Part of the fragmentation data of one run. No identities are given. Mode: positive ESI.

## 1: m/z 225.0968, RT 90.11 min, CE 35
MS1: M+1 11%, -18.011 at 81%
   Ion m/z  Intensity
---------------------
    95.064      0.030
   104.970      0.033
   108.976      0.027
   123.135      0.060
   129.070      0.022
   141.135      0.024
   147.061      0.034
   151.106      0.020
   155.169      0.068
   157.040      0.021
   163.020      0.034
   165.121      0.115
   167.156      0.072
   168.994      0.107
   178.957      0.128
   180.939      0.020
   183.000      0.155
   183.894      0.394
   188.971      0.085
   197.082      0.116
   202.025      0.034
   206.965      1.000
   209.073      0.083
   210.112      0.030

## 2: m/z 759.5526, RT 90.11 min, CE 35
   Ion m/z  Intensity
---------------------
   241.183      0.086
   307.068      0.123
   391.331      0.104
   403.470      0.180
   407.371      0.104
   411.335      0.114
   451.448      0.179
   456.436      0.100
   461.381      0.723
   462.386      1.000
   479.122      0.236
   480.486      0.094
   481.206      0.217
   487.402      0.128
   511.537      0.136
   519.291      0.329
   523.506      0.099
   530.441      0.326
   542.454      0.092
   543.383      0.164
   544.662      0.088
   548.515      0.096
   561.114      0.149
   570.258      0.092
   575.072      0.107
   588.379      0.148
   597.553      0.125
   601.108      0.089
   601.781      0.154
   606.417      0.256
   661.175      0.165
   699.375      0.191
   703.612      0.089
   709.579      0.101
   713.004      0.203
   740.873      0.292

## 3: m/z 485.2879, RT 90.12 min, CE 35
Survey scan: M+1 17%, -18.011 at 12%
   Ion m/z  Intensity
---------------------
   197.038      0.063
   225.031      0.114
   237.019      0.094
   239.237      0.100
   267.196      0.085
   279.337      0.109
   294.315      0.076
   295.184      0.085
   308.221      0.192
   309.358      0.082
   311.247      0.117
   312.924      0.143
   317.271      0.054
   323.113      0.140
   339.115      0.063
   341.017      0.139
   350.174      0.084
   351.098      0.135
   352.348      0.073
   353.126      0.065
   383.104      0.127
   387.282      0.176
   397.236      0.058
   400.297      0.061
   401.459      0.062
   410.991      0.109
   423.300      0.197
   425.404      0.079
   426.210      0.093
   429.454      0.069
   439.453      0.090
   443.303      0.057
   449.265      0.245
   453.328      0.080
   466.907      0.545
   468.371      1.000

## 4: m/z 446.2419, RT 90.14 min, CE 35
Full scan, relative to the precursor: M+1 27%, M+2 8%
   Ion m/z  Intensity
---------------------
   144.901      0.031
   175.034      0.045
   179.133      0.076
   216.905      0.035
   241.010      0.027
   246.166      0.046
   276.991      0.040
   283.186      0.068
   297.315      0.078
   318.355      0.021
   321.215      0.040
   337.921      0.041
   339.020      0.232
   340.177      0.044
   341.084      0.035
   344.376      0.051
   352.300      0.046
   356.417      0.043
   366.136      0.037
   368.948      0.023
   372.278      0.160
   382.945      0.026
   387.394      0.038
   390.147      0.041
   397.226      0.029
   400.359      0.074
   411.017      0.132
   412.434      0.043
   414.942      0.068
   418.235      0.062
   420.169      0.153
   426.884      0.110
   428.253      1.000
   429.169      0.882
   430.359      0.051

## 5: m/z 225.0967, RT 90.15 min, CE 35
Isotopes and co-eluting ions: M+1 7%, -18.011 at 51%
   Ion m/z  Intensity
---------------------
    95.045      0.020
   100.099      0.037
   104.940      0.082
   109.077      0.024
   114.940      0.023
   122.963      0.034
   129.062      0.030
   133.090      0.021
   146.840      0.089
   151.070      0.047
   155.044      0.050
   157.173      0.037
   165.001      0.097
   167.001      0.082
   169.065      0.106
   170.895      0.022
   179.093      0.272
   181.024      0.051
   181.979      0.034
   183.144      0.264
   183.960      0.411
   188.959      0.153
   197.155      0.203
   207.152      1.000
   208.043      0.054
   208.965      0.079
   210.246      0.052
   211.208      0.036

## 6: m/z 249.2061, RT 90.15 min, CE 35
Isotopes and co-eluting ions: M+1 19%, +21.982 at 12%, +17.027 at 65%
   Ion m/z  Intensity
---------------------
   100.880      0.069
   104.971      0.045
   116.980      0.135
   122.978      0.148
   132.844      0.024
   151.111      0.023
   163.016      0.028
   170.911      0.023
   173.115      1.000
   174.902      0.174
   191.079      0.027
   193.109      0.058
   202.989      0.026
   205.034      0.028
   221.203      0.048
   231.171      0.211

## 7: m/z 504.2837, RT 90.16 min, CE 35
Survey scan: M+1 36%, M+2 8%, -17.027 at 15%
   Ion m/z  Intensity
---------------------
   171.128      0.057
   172.108      0.038
   221.130      0.032
   225.033      0.043
   231.092      0.026
   253.224      0.036
   255.165      0.090
   266.854      0.031
   277.949      0.037
   282.860      0.053
   291.317      0.073
   312.932      0.099
   336.953      0.049
   339.296      0.076
   340.996      0.029
   363.258      0.055
   373.322      0.051
   397.305      0.161
   398.133      0.322
   401.795      0.038
   403.045      0.062
   410.462      0.032
   414.081      0.025
   424.209      0.070
   441.479      0.156
   443.715      0.035
   445.523      0.136
   447.075      0.109
   447.684      0.052
   459.550      0.024
   461.266      0.089
   469.725      0.096
   471.011      0.043
   473.222      0.074
   477.388      0.142
   487.356      1.000

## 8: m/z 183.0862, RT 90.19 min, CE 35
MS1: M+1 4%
   Ion m/z  Intensity
---------------------
    68.954      0.039
    98.961      0.026
   111.054      0.029
   128.949      0.104
   142.028      0.020
   146.976      0.581
   164.965      1.000

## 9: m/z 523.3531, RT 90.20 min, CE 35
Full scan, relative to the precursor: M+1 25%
   Ion m/z  Intensity
---------------------
   185.072      0.317
   505.378      1.000

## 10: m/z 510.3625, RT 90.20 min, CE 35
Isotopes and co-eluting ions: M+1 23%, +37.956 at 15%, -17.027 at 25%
   Ion m/z  Intensity
---------------------
   181.921      0.061
   191.209      0.062
   192.174      0.096
   207.259      0.056
   223.167      0.148
   235.851      0.109
   237.203      0.110
   254.214      0.061
   260.120      0.071
   294.927      0.061
   315.901      0.066
   325.296      0.094
   336.374      0.089
   346.086      0.244
   367.214      0.120
   380.073      0.224
   394.096      0.045
   395.074      0.045
   410.974      0.067
   419.300      0.267
   420.214      1.000
   421.070      0.176
   426.506      0.078
   436.228      0.166
   447.265      0.068
   450.382      0.206
   452.515      0.057
   453.879      0.045
   464.554      0.172
   466.776      0.072
   492.230      0.170
   493.523      0.057
   496.487      0.233

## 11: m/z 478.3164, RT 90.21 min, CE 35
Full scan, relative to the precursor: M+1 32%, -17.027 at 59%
   Ion m/z  Intensity
---------------------
   171.030      0.064
   174.922      0.045
   177.009      0.040
   215.157      0.068
   218.813      0.042
   251.026      0.027
   273.187      0.024
   279.349      0.037
   282.321      0.206
   283.971      0.024
   287.138      0.045
   292.361      0.032
   301.173      0.024
   314.249      0.047
   314.855      0.029
   326.252      0.054
   328.122      0.317
   331.383      0.031
   346.036      0.037
   369.081      0.022
   384.750      0.034
   396.369      0.055
   400.088      0.071
   404.036      0.035
   412.491      0.046
   415.266      0.022
   419.366      0.029
   424.175      0.027
   425.446      0.032
   429.366      0.037
   442.220      0.076
   443.205      0.207
   446.880      0.121
   450.501      0.136
   460.214      0.595
   461.100      1.000

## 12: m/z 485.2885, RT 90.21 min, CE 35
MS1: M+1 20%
   Ion m/z  Intensity
---------------------
   177.018      0.182
   221.138      0.060
   251.308      0.064
   255.223      0.102
   267.002      0.091
   268.992      0.149
   271.247      0.048
   274.096      0.078
   287.125      0.048
   290.783      0.056
   293.088      0.052
   295.209      0.145
   297.243      0.100
   311.054      0.169
   311.845      0.111
   320.317      0.129
   321.217      0.421
   325.176      0.048
   339.274      0.072
   344.976      0.115
   365.410      0.094
   387.694      0.072
   394.979      0.056
   411.153      0.142
   425.127      0.100
   427.437      0.127
   438.342      0.048
   439.327      0.174
   441.313      0.049
   443.716      0.217
   449.536      0.193
   453.720      0.075
   455.783      0.057
   457.482      0.133
   467.208      1.000
   468.361      0.704

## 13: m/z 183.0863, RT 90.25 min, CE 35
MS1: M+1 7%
   Ion m/z  Intensity
---------------------
    68.946      0.039
    98.949      0.028
   111.020      0.025
   128.884      0.109
   146.979      0.628
   164.977      1.000

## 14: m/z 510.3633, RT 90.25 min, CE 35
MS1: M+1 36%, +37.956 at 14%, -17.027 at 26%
   Ion m/z  Intensity
---------------------
   183.049      0.095
   193.207      0.053
   210.161      0.093
   211.046      0.089
   219.164      0.048
   256.146      0.107
   270.123      0.073
   277.196      0.095
   281.289      0.088
   330.321      0.100
   332.799      0.210
   348.024      0.048
   351.816      0.113
   353.389      0.099
   354.889      0.049
   359.982      0.142
   369.409      0.196
   395.201      0.251
   400.181      0.058
   419.370      0.190
   420.279      0.293
   421.290      0.157
   424.159      0.043
   435.207      0.053
   446.381      0.143
   453.531      0.068
   456.432      0.078
   459.782      0.205
   464.150      0.109
   465.775      0.053
   468.323      0.209
   474.699      0.189
   483.186      0.124
   492.130      1.000
   492.961      0.440
   493.699      0.114

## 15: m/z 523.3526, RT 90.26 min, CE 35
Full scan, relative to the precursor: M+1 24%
   Ion m/z  Intensity
---------------------
   185.039      0.328
   337.230      0.020
   505.332      1.000

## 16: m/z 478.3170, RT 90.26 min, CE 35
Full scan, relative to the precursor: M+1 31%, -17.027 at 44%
   Ion m/z  Intensity
---------------------
   154.902      0.034
   238.748      0.022
   240.257      0.026
   242.215      0.034
   243.135      0.023
   256.215      0.054
   279.279      0.084
   297.337      0.036
   313.254      0.072
   328.194      0.342
   383.101      0.035
   386.128      0.046
   390.989      0.040
   396.431      0.028
   411.485      0.086
   419.209      0.104
   420.402      0.039
   429.258      0.047
   432.661      0.052
   442.988      0.110
   448.793      0.025
   460.545      1.000
   461.220      0.415
   469.417      0.024

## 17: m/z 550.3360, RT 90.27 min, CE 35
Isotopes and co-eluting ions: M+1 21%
   Ion m/z  Intensity
---------------------
   164.986      0.139
   179.175      0.116
   209.096      0.103
   255.002      0.111
   267.028      0.106
   273.227      0.119
   282.744      0.103
   295.212      0.104
   298.249      0.376
   309.219      0.112
   312.230      0.082
   313.057      0.127
   321.161      0.108
   336.113      0.226
   351.282      0.105
   353.184      0.084
   367.063      0.132
   371.184      0.079
   401.345      0.083
   414.975      0.179
   420.448      0.127
   441.892      0.079
   459.019      0.077
   462.456      0.128
   468.153      0.092
   481.292      0.433
   486.196      0.099
   491.299      0.113
   500.318      0.122
   504.431      0.242
   505.048      0.280
   508.343      0.188
   514.724      0.345
   531.512      0.798
   532.381      1.000
   534.457      0.219

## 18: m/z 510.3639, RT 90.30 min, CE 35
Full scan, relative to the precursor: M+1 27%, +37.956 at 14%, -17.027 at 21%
   Ion m/z  Intensity
---------------------
   215.107      0.071
   218.006      0.062
   237.217      0.344
   271.800      0.104
   287.167      0.048
   303.301      0.145
   320.306      0.035
   324.079      0.123
   330.123      0.086
   331.077      0.062
   339.153      0.030
   340.397      0.182
   346.204      0.062
   347.349      0.091
   366.228      0.074
   378.214      0.086
   392.388      0.064
   408.391      0.095
   412.251      0.150
   414.980      0.193
   419.319      0.232
   420.248      0.281
   421.513      0.351
   422.363      0.110
   425.326      0.076
   436.336      0.120
   441.236      0.067
   442.271      0.062
   448.271      0.081
   451.350      0.053
   457.037      0.048
   464.187      0.059
   474.396      0.097
   492.358      1.000
   493.368      0.279
   496.534      0.085

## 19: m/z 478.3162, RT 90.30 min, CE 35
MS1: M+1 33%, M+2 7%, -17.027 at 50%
   Ion m/z  Intensity
---------------------
   182.181      0.020
   254.128      0.101
   256.746      0.028
   282.284      0.085
   297.121      0.141
   328.050      0.148
   372.222      0.039
   389.995      0.031
   404.259      0.069
   418.480      0.043
   419.378      0.035
   424.991      0.024
   432.359      0.021
   442.263      0.021
   443.042      0.037
   447.183      0.052
   449.422      0.040
   451.544      0.052
   459.685      0.026
   460.295      0.117
   460.920      1.000
   463.916      0.053

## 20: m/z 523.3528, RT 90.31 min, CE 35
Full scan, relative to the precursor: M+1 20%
   Ion m/z  Intensity
---------------------
   185.057      0.223
   337.419      0.040
   505.483      1.000

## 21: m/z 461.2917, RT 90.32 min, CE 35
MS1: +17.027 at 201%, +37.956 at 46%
   Ion m/z  Intensity
---------------------
   157.101      0.229
   165.020      0.104
   185.201      0.182
   191.096      0.325
   191.970      0.099
   192.893      1.000
   207.045      0.750
   211.023      0.167
   218.892      0.121
   221.192      0.080
   237.205      0.141
   255.166      0.128
   271.282      0.167
   274.207      0.128
   279.167      0.670
   281.209      0.155
   285.194      0.192
   296.961      0.820
   329.358      0.225
   348.211      0.209
   363.196      0.098
   369.434      0.109
   373.444      0.117
   377.005      0.083
   384.285      0.129
   387.190      0.636
   393.036      0.160
   397.945      0.141
   401.053      0.120
   403.374      0.521
   407.090      0.247
   425.794      0.135
   442.531      0.132
   443.181      0.491
   444.137      0.440
   452.296      0.461

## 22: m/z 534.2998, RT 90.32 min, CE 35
   Ion m/z  Intensity
---------------------
   180.046      0.037
   205.224      0.032
   209.079      0.034
   233.260      0.055
   237.005      0.083
   252.986      0.054
   281.011      0.335
   283.858      0.089
   296.317      0.035
   307.226      0.030
   324.264      0.032
   324.957      0.110
   351.161      0.065
   368.690      0.105
   391.358      0.039
   394.382      0.029
   426.989      0.223
   436.303      0.024
   444.682      0.024
   456.805      0.042
   471.036      0.020
   474.075      0.022
   475.226      0.049
   488.416      0.036
   491.364      0.021
   498.050      0.038
   498.859      1.000
   507.257      0.030
   516.163      0.333
   517.102      0.076
   525.059      0.020

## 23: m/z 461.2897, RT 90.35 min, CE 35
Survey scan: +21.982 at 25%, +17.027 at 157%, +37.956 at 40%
   Ion m/z  Intensity
---------------------
   146.901      0.230
   161.089      0.131
   165.205      0.100
   193.011      0.704
   206.977      0.271
   233.122      0.209
   239.250      0.087
   240.156      0.082
   241.138      0.093
   243.275      0.131
   255.280      0.420
   261.143      0.384
   271.055      0.071
   279.192      0.549
   281.267      0.070
   295.948      0.084
   297.280      0.502
   307.254      0.087
   329.247      0.176
   339.257      0.121
   348.243      0.076
   367.303      0.089
   369.410      0.199
   373.272      0.116
   375.115      0.233
   377.439      0.090
   380.250      0.120
   387.416      0.290
   397.452      0.105
   401.030      0.093
   402.262      0.142
   415.109      0.200
   425.349      0.295
   426.141      0.324
   443.387      1.000
   444.413      0.161

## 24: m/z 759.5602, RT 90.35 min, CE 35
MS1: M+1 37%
   Ion m/z  Intensity
---------------------
   250.829      0.353
   286.957      0.185
   307.349      0.704
   367.247      0.351
   385.352      0.177
   419.506      0.191
   421.269      0.363
   443.265      0.223
   455.081      0.386
   462.260      1.000
   480.423      0.167
   481.572      0.221
   497.854      0.278
   499.275      0.193
   512.287      0.218
   519.569      0.420
   527.127      0.161
   530.586      0.417
   544.634      0.175
   547.231      0.174
   557.363      0.192
   561.395      0.263
   562.458      0.362
   573.695      0.177
   577.284      0.161
   581.131      0.269
   625.240      0.271
   629.366      0.444
   633.609      0.408
   678.610      0.254
   688.723      0.177
   699.404      0.206
   713.297      0.351
   715.454      0.402
   731.928      0.171
   741.656      0.635

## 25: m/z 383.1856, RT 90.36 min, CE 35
   Ion m/z  Intensity
---------------------
   135.088      1.000
   159.048      0.047
   204.778      0.023
   209.136      0.023
   217.110      0.118
   219.214      0.039
   221.086      0.021
   223.064      0.042
   233.049      0.025
   243.214      0.058
   255.075      0.035
   267.208      0.022
   281.218      0.027
   295.127      0.043
   310.837      0.050
   323.180      0.780
   325.324      0.091
   337.052      0.046
   340.893      0.047
   341.895      0.065
   347.293      0.056
   351.087      0.177
   365.341      0.430
   366.382      0.099
   369.448      0.022
   373.965      0.035
   381.191      0.034

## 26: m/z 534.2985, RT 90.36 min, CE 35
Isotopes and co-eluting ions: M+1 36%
   Ion m/z  Intensity
---------------------
   209.138      0.055
   225.206      0.029
   234.861      0.067
   253.098      0.105
   279.134      0.027
   281.107      0.394
   282.317      0.054
   283.346      0.043
   293.026      0.028
   309.062      0.053
   320.369      0.028
   322.963      0.035
   324.878      0.105
   335.108      0.033
   345.352      0.046
   346.099      0.032
   368.758      0.090
   376.246      0.034
   381.340      0.034
   384.766      0.029
   407.247      0.027
   408.320      0.034
   408.986      0.029
   426.915      0.310
   446.515      0.023
   456.878      0.034
   465.932      0.038
   471.100      0.029
   474.416      0.104
   481.014      0.028
   498.181      0.203
   498.812      1.000
   503.518      0.063
   506.168      0.051
   516.182      0.349
   517.028      0.274

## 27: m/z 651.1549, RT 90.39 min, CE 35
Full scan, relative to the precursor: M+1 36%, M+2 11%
   Ion m/z  Intensity
---------------------
   271.079      1.000
   403.102      0.027
   433.281      0.035
   475.071      0.043
   519.173      0.595
   565.056      0.048

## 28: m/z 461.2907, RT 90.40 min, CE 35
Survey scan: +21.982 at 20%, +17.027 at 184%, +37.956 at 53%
   Ion m/z  Intensity
---------------------
   147.052      0.054
   157.106      0.053
   160.966      0.130
   164.959      0.104
   186.810      0.046
   193.024      0.321
   207.151      0.078
   209.130      0.120
   253.046      0.102
   254.893      0.047
   255.727      0.057
   271.240      0.091
   279.278      0.142
   291.150      0.141
   294.857      0.100
   297.186      0.370
   301.345      0.070
   305.251      0.061
   319.278      0.040
   321.186      0.136
   326.291      0.048
   327.232      0.071
   334.016      0.053
   351.265      0.056
   353.146      0.075
   369.372      0.136
   374.878      0.065
   377.129      0.072
   387.356      0.215
   403.296      0.263
   414.933      0.069
   425.350      0.240
   426.104      0.073
   433.260      0.178
   443.022      1.000
   444.062      0.319

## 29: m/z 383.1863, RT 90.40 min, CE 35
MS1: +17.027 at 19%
   Ion m/z  Intensity
---------------------
   111.050      0.029
   117.139      0.024
   135.043      1.000
   175.165      0.022
   194.996      0.022
   217.009      0.050
   219.266      0.023
   229.096      0.024
   242.987      0.025
   267.173      0.024
   295.109      0.048
   297.148      0.059
   302.184      0.020
   306.666      0.038
   323.270      0.565
   325.286      0.021
   336.200      0.029
   337.094      0.023
   341.324      0.034
   351.161      0.184
   354.668      0.028
   364.197      0.042
   365.271      0.346

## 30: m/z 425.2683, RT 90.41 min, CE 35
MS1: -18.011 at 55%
   Ion m/z  Intensity
---------------------
   146.960      0.054
   158.180      0.036
   175.005      0.038
   179.096      0.038
   195.167      0.036
   197.084      0.047
   205.067      0.042
   209.157      0.054
   241.130      0.037
   243.054      0.064
   249.264      0.038
   251.290      0.044
   256.318      0.040
   263.068      0.042
   266.974      0.039
   277.343      0.041
   281.058      0.046
   290.243      0.042
   293.066      0.093
   295.311      0.119
   319.185      0.043
   327.077      0.107
   337.297      0.091
   341.187      0.086
   347.113      0.050
   363.696      0.041
   365.079      0.098
   365.707      0.042
   367.326      0.182
   379.213      0.038
   383.873      0.036
   389.119      0.140
   390.387      0.091
   397.488      0.052
   407.336      1.000
   413.766      0.034

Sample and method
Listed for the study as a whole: Petroselinum crispum, blank sample
Mass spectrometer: LTQ-FT (Thermo Fisher Scientific)
Run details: tissue: shoot; organism: Petroselinum crispum; cultivar: Paramount; treatment: greenhouse grown, 15N labeled
Data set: LC-MS analysis of parsley
Accession: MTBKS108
